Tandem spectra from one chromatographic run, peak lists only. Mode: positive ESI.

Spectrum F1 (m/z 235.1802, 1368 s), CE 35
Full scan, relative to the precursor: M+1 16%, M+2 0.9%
86.0334 (999), 166.0713 (561), 87.0593 (557), 151.0777 (72)

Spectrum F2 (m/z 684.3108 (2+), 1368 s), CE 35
618.5226 (999), 639.2631 (151), 619.4088 (148), 640.0004 (123), 910.2935 (70), 657.6333 (52), 1235.4082 (46)

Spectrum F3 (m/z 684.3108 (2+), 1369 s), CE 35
618.2713 (999), 619.0370 (813), 639.4714 (378), 910.3230 (78), 640.4373 (69), 1235.4452 (58), 911.3393 (46), 568.9129 (43), 657.3117 (41)

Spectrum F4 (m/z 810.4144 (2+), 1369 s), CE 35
736.3564 (999), 737.0709 (997), 680.0914 (985), 1164.4330 (299), 801.8714 (270), 1165.5256 (225), 722.6001 (210), 788.5671 (154), 1221.4626 (153), 681.1486 (151)

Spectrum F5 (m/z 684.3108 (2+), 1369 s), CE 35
618.8626 (999), 618.2542 (409), 639.9935 (203), 639.3457 (154), 910.3015 (63), 657.8760 (55), 911.3323 (54), 569.5346 (42)

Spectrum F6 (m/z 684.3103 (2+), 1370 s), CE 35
618.2640 (999), 618.9465 (690), 639.4512 (355), 910.2942 (107), 657.5795 (86), 568.9758 (68), 640.5170 (67), 1235.3794 (55), 911.3349 (54), 1236.4545 (42)

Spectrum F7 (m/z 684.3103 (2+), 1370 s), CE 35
618.4864 (999), 639.2459 (145), 619.5254 (137), 640.0450 (105), 657.5725 (46), 910.2383 (43)

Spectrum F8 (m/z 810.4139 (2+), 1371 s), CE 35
680.1823 (999), 736.3753 (950), 737.0668 (861), 1164.4410 (344), 801.8376 (226), 1165.5176 (191), 723.1162 (171), 787.8597 (154), 788.5883 (153), 793.7075 (131)

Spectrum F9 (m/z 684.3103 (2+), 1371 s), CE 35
618.6196 (999), 619.3603 (218), 640.0723 (204), 639.3621 (102), 657.6990 (56), 911.3349 (52), 910.2726 (44), 1236.4700 (41)

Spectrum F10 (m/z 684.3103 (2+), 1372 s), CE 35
618.1959 (999), 618.9366 (613), 639.5197 (274), 910.3284 (80), 568.9918 (64), 638.6479 (58), 911.4153 (45), 1235.3221 (43), 657.2667 (41)

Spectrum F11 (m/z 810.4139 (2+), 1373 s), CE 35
737.0945 (999), 736.3337 (805), 680.6234 (484), 679.8702 (472), 1164.4792 (290), 666.0907 (251), 788.0508 (215), 722.5536 (194), 801.7690 (175), 1165.5005 (165)

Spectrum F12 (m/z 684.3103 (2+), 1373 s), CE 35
618.1652 (999), 618.8599 (485), 639.4899 (276), 619.4849 (184), 910.3895 (67), 640.4612 (56), 657.5247 (49), 638.4603 (40)

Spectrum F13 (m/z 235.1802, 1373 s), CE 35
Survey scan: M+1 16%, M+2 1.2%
86.0619 (999), 166.0705 (638), 87.0424 (489), 151.0966 (92)

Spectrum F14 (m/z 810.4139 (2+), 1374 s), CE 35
736.5865 (999), 680.1010 (523), 737.4970 (207), 1164.4868 (184), 1165.5078 (137), 802.1757 (126), 666.0560 (124), 787.8914 (112), 722.4301 (97), 1065.4666 (93)

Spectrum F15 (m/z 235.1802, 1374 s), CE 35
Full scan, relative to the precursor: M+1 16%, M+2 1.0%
86.0431 (999), 166.1317 (58), 87.0630 (55)

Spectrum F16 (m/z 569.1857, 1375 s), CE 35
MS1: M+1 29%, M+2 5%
533.0811 (999), 550.9404 (941), 515.0983 (145), 431.0671 (97), 485.0308 (94), 449.0183 (92), 497.0697 (79), 461.1500 (52), 455.2764 (42)

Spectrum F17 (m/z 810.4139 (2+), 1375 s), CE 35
737.0255 (999), 801.9085 (558), 680.5189 (537), 736.3389 (521), 802.5635 (302), 679.7993 (288), 1165.4789 (238), 1164.4772 (233), 666.0905 (200), 788.1990 (198)

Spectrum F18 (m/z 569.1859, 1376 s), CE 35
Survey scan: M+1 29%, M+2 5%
533.0629 (999), 551.0417 (920), 515.0555 (122), 431.1616 (110), 449.0497 (93), 485.0342 (79), 497.1564 (71), 461.0287 (43)

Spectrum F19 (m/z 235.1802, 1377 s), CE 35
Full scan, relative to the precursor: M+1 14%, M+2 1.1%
86.0375 (999), 166.1340 (56)

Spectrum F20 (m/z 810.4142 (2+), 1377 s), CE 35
736.6392 (999), 801.8095 (405), 680.5635 (387), 679.8005 (288), 802.4901 (216), 1164.5112 (204), 737.4561 (203), 666.1190 (173), 1165.5151 (144), 788.2813 (141)

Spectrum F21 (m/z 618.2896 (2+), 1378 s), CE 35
910.2485 (999), 911.2967 (491), 568.6927 (442), 569.4611 (271), 1023.3378 (240), 512.4101 (218), 912.3277 (155), 1136.2909 (129), 1137.3793 (118), 326.1558 (105)

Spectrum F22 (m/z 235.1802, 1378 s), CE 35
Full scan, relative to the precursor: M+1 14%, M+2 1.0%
86.0263 (999), 166.0225 (66), 87.1104 (58)

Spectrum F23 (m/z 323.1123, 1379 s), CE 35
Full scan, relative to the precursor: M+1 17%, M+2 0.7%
130.9916 (999), 305.0809 (182), 103.1272 (84)

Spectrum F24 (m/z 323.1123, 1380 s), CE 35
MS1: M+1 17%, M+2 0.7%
131.0371 (999), 305.1228 (143), 102.9884 (85)

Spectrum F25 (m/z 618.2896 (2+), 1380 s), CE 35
910.2033 (999), 911.2922 (533), 568.7415 (342), 569.4850 (311), 1023.3329 (225), 908.3370 (180), 1024.3625 (150), 567.9011 (127), 527.9417 (126), 912.3519 (125)

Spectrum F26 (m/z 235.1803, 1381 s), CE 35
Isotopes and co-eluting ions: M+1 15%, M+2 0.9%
86.0793 (999), 166.0468 (688), 87.0720 (485), 151.1171 (87)

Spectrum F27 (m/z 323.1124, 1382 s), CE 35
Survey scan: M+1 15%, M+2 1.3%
131.0213 (999), 305.1093 (143), 103.0584 (83)

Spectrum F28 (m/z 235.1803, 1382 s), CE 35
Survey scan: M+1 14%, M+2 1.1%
86.0229 (999), 166.0933 (74), 87.0669 (65)

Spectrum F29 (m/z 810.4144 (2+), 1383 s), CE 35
737.0561 (999), 802.1773 (708), 680.1768 (672), 736.4267 (456), 1165.4923 (235), 1164.4070 (194), 788.2100 (182), 723.2241 (140), 666.5676 (132), 681.0933 (117)

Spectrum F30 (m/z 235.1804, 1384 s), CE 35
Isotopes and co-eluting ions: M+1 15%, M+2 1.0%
86.0792 (999), 166.0629 (64), 87.0980 (59)

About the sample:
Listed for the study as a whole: Jatropha curcas, blank sample
Mass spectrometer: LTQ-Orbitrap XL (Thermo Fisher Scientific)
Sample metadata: isolate: KDRI2022_SE15_JC0002; dev stage: stage 2; tissue: fruit
Project: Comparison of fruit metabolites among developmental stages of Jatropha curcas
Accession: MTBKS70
